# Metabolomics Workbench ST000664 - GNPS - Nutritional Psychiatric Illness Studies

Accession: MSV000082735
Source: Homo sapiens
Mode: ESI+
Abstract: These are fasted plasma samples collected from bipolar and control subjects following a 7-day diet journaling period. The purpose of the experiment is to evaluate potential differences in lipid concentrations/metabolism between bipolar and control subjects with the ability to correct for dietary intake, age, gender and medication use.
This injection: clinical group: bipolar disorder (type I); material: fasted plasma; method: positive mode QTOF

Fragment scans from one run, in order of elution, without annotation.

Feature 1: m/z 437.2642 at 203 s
[59.063, 71]
[243.092, 10]
[256.966, 51]
[304.896, 15]
[335.024, 5]
[377.000, 10]
[377.071, 5]
[419.303, 10]
[437.264, 100]

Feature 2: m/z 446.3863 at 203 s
[59.063, 43]
[60.066, 8]
[133.101, 2]
[147.115, 2]
[189.161, 3]
[281.251, 6]
[299.250, 6]
[309.208, 21]
[327.213, 3]
[353.244, 4]
[364.235, 3]
[405.226, 7]
[405.310, 6]
[411.384, 4]
[429.395, 2]
[446.382, 100]

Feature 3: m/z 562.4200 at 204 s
[81.069, 1]
[104.106, 7]
[133.087, 2]
[184.073, 3]
[195.035, 5]
[217.017, 23]
[217.038, 1]
[218.016, 8]
[218.028, 1]
[368.285, 2]
[562.419, 100]

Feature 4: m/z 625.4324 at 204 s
[165.089, 20]
[166.099, 6]
[195.034, 30]
[237.082, 75]
[431.116, 47]
[432.387, 100]
[545.396, 42]
[563.222, 9]
[565.357, 59]
[583.362, 5]
[607.459, 28]

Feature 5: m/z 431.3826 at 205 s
[116.969, 13]
[195.037, 65]
[228.194, 10]
[237.084, 100]
[244.192, 9]
[431.384, 78]

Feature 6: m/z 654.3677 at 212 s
[353.188, 6]
[581.277, 12]
[637.339, 100]
[654.365, 14]

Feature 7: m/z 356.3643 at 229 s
[59.063, 100]
[161.094, 7]
[176.127, 10]
[249.189, 15]
[253.139, 14]
[298.308, 10]
[311.297, 6]
[339.180, 14]
[339.309, 5]
[356.367, 30]

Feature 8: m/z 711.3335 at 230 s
[59.062, 9]
[59.074, 1]
[517.340, 9]
[711.334, 100]

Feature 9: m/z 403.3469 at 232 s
[58.074, 2]
[59.063, 5]
[134.106, 2]
[145.097, 3]
[175.152, 3]
[177.128, 6]
[197.131, 4]
[217.017, 4]
[275.185, 3]
[280.927, 5]
[343.124, 4]
[367.308, 5]
[385.336, 28]
[403.348, 100]

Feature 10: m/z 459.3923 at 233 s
[59.062, 100]
[195.034, 5]
[256.964, 6]
[338.967, 33]
[371.185, 7]
[399.260, 22]
[459.386, 51]

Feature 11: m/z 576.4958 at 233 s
[279.230, 28]
[375.328, 5]
[523.444, 8]
[523.462, 4]
[541.459, 14]
[559.468, 100]
[576.495, 61]

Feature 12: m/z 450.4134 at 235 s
[57.073, 4]
[59.063, 34]
[89.062, 8]
[133.086, 5]
[151.097, 24]
[155.068, 6]
[267.028, 8]
[329.307, 7]
[341.053, 8]
[347.315, 100]
[365.112, 5]
[397.360, 4]
[398.053, 4]
[415.354, 28]
[433.139, 12]
[433.209, 17]
[433.390, 32]

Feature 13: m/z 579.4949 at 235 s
[207.173, 3]
[245.229, 3]
[279.228, 4]
[281.235, 3]
[401.336, 3]
[415.346, 3]
[419.353, 4]
[421.352, 3]
[433.370, 3]
[525.467, 8]
[543.472, 12]
[561.484, 61]
[579.495, 100]

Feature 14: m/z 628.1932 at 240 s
[207.029, 6]
[223.063, 26]
[266.998, 15]
[281.052, 19]
[285.014, 5]
[297.083, 9]
[341.018, 20]
[355.070, 99]
[371.101, 100]
[429.085, 16]
[445.118, 29]
[593.144, 9]
[611.177, 5]
[628.194, 59]

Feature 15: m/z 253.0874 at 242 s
[59.063, 48]
[116.968, 76]
[134.979, 5]
[195.036, 100]
[253.090, 10]

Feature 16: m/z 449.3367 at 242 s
[59.062, 100]
[407.250, 5]
[431.342, 10]
[449.337, 53]

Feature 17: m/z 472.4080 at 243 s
[59.061, 30]
[109.101, 9]
[409.421, 9]
[413.253, 38]
[413.266, 9]
[437.405, 14]
[454.325, 48]
[455.330, 69]
[472.409, 100]

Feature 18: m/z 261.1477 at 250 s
[71.955, 14]
[98.975, 100]
[99.981, 19]
[140.004, 16]
[141.003, 14]
[158.992, 6]
[158.999, 31]
[159.030, 17]
[159.041, 9]
[159.907, 9]
[159.998, 29]
[160.040, 9]
[178.006, 10]
[178.048, 16]
[200.058, 7]
[200.969, 7]
[201.046, 24]
[201.067, 27]

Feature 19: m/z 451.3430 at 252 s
[59.062, 85]
[60.067, 16]
[245.231, 4]
[304.865, 7]
[372.886, 11]
[390.971, 17]
[451.343, 100]

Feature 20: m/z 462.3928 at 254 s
[151.076, 9]
[165.091, 7]
[166.086, 9]
[203.106, 10]
[427.356, 13]
[444.383, 100]
[445.372, 6]
[462.391, 72]

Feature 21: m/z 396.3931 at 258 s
[59.063, 44]
[71.087, 4]
[101.064, 4]
[113.133, 5]
[119.072, 6]
[149.023, 100]
[249.075, 11]
[261.151, 10]
[379.212, 45]
[379.301, 13]
[379.321, 6]
[396.393, 22]

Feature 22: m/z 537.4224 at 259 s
[59.063, 21]
[116.969, 1]
[195.035, 10]
[259.066, 1]
[281.047, 7]
[282.047, 4]
[282.060, 1]
[300.067, 2]
[327.972, 2]
[416.033, 2]
[435.175, 1]
[442.131, 2]
[451.306, 3]
[477.339, 10]
[479.398, 1]
[504.124, 3]
[537.427, 100]

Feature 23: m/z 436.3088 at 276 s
[98.976, 2]
[149.025, 4]
[310.201, 3]
[374.267, 6]
[376.288, 52]
[394.298, 10]
[419.307, 3]
[436.309, 100]

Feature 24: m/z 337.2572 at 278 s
[59.062, 23]
[201.045, 12]
[216.946, 18]
[222.152, 5]
[274.976, 8]
[277.029, 20]
[279.093, 100]
[295.027, 4]

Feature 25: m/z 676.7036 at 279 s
[303.304, 6]
[304.310, 5]
[321.315, 11]
[322.318, 11]
[338.342, 99]
[339.345, 100]

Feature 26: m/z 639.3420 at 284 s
[454.123, 4]
[509.182, 7]
[510.187, 19]
[566.248, 16]
[622.311, 100]
[639.334, 22]

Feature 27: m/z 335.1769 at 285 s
[57.073, 5]
[116.963, 3]
[146.873, 4]
[149.025, 6]
[159.082, 7]
[193.041, 7]
[213.167, 15]
[215.144, 8]
[223.052, 12]
[227.080, 5]
[228.146, 21]
[232.981, 10]
[243.178, 23]
[243.197, 7]
[256.958, 3]
[256.968, 15]
[271.209, 31]
[274.980, 5]
[277.132, 3]
[279.114, 23]
[335.178, 100]

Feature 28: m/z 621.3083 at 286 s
[215.143, 4]
[223.052, 11]
[271.206, 8]
[279.115, 12]
[335.177, 12]
[397.060, 4]
[433.153, 4]
[453.121, 18]
[509.183, 55]
[565.246, 36]
[621.306, 100]

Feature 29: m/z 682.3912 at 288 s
[509.184, 9]
[510.188, 18]
[565.250, 4]
[566.249, 19]
[621.306, 15]
[622.312, 100]

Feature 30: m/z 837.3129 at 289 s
[217.018, 23]
[643.290, 97]
[837.317, 100]

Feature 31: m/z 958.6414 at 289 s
[509.183, 9]
[565.244, 10]
[621.308, 100]
[958.640, 41]

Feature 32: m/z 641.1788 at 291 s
[511.189, 11]
[512.188, 17]
[567.251, 6]
[568.254, 13]
[623.313, 14]
[624.317, 100]

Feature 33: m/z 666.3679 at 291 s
[509.183, 12]
[565.246, 8]
[621.307, 100]
[666.364, 100]

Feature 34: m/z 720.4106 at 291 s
[83.088, 1]
[100.113, 10]
[184.074, 3]
[621.303, 7]
[720.409, 100]

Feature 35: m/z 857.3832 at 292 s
[195.036, 23]
[237.083, 100]
[643.304, 4]
[857.383, 45]

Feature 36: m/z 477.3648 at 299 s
[59.063, 59]
[215.144, 3]
[223.057, 3]
[271.207, 4]
[279.117, 4]
[335.178, 12]
[361.096, 9]
[417.157, 16]
[460.274, 3]
[477.368, 100]

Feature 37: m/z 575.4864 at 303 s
[292.203, 5]
[475.397, 4]
[558.460, 100]
[575.489, 36]

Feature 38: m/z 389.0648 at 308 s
[116.968, 27]
[134.977, 6]
[195.036, 100]
[371.052, 20]
[389.062, 5]

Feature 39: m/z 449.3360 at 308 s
[59.063, 100]
[195.041, 21]
[416.348, 4]
[431.386, 35]
[431.401, 32]

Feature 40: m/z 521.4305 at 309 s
[59.063, 30]
[116.968, 3]
[184.077, 3]
[195.031, 4]
[327.283, 3]
[504.307, 13]
[521.431, 100]

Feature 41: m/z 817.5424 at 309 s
[163.110, 6]
[179.107, 8]
[195.036, 2]
[219.173, 28]
[308.119, 2]
[346.180, 3]
[364.185, 5]
[470.224, 16]
[526.291, 13]
[576.273, 7]
[582.354, 5]
[632.328, 9]
[688.392, 52]
[744.450, 20]
[800.523, 13]
[817.547, 100]

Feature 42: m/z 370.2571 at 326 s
[71.076, 1]
[81.071, 2]
[86.095, 2]
[118.920, 3]
[136.930, 1]
[162.947, 23]
[222.008, 3]
[232.982, 2]
[240.029, 2]
[252.159, 3]
[262.253, 13]
[264.263, 3]
[353.300, 1]
[361.251, 27]
[370.256, 100]

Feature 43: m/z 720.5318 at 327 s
[184.075, 5]
[185.080, 1]
[432.253, 2]
[461.785, 3]
[500.483, 8]
[518.493, 7]
[621.344, 30]
[650.412, 2]
[680.433, 4]
[690.998, 5]
[691.018, 3]
[720.533, 100]

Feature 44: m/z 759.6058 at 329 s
[184.073, 56]
[185.077, 7]
[701.558, 100]

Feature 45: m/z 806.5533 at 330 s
[184.074, 19]
[341.124, 1]
[550.357, 2]
[660.460, 3]
[661.466, 26]
[662.469, 2]
[664.456, 1]
[665.466, 1]
[690.470, 2]
[693.468, 1]
[706.446, 1]
[706.475, 1]
[723.538, 2]
[724.541, 8]
[732.544, 1]
[760.538, 1]
[806.558, 100]

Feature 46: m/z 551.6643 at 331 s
[59.063, 27]
[469.326, 6]
[469.355, 47]
[469.372, 23]
[471.361, 2]
[551.664, 100]

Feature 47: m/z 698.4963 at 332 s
[59.064, 1]
[119.084, 14]
[267.267, 4]
[514.446, 7]
[515.449, 7]
[515.467, 10]
[515.494, 4]
[639.469, 30]
[653.428, 17]
[653.447, 11]
[698.500, 100]

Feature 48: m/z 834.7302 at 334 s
[184.073, 9]
[388.358, 11]
[469.363, 100]
[776.571, 5]
[803.517, 4]
[834.732, 20]

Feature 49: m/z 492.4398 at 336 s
[165.091, 13]
[251.046, 4]
[307.110, 10]
[363.167, 32]
[383.031, 4]
[419.235, 36]
[429.372, 86]
[475.295, 40]
[492.442, 100]

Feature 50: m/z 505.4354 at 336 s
[59.063, 100]
[167.070, 5]
[311.209, 7]
[445.365, 13]
[505.442, 30]

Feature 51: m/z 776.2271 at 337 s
[73.048, 4]
[184.072, 39]
[185.075, 8]
[223.065, 6]
[266.998, 7]
[281.050, 17]
[297.082, 3]
[299.059, 4]
[313.138, 2]
[341.017, 12]
[355.070, 45]
[371.101, 43]
[415.032, 2]
[429.094, 21]
[445.118, 28]
[503.101, 13]
[519.135, 9]
[741.192, 18]
[776.227, 100]
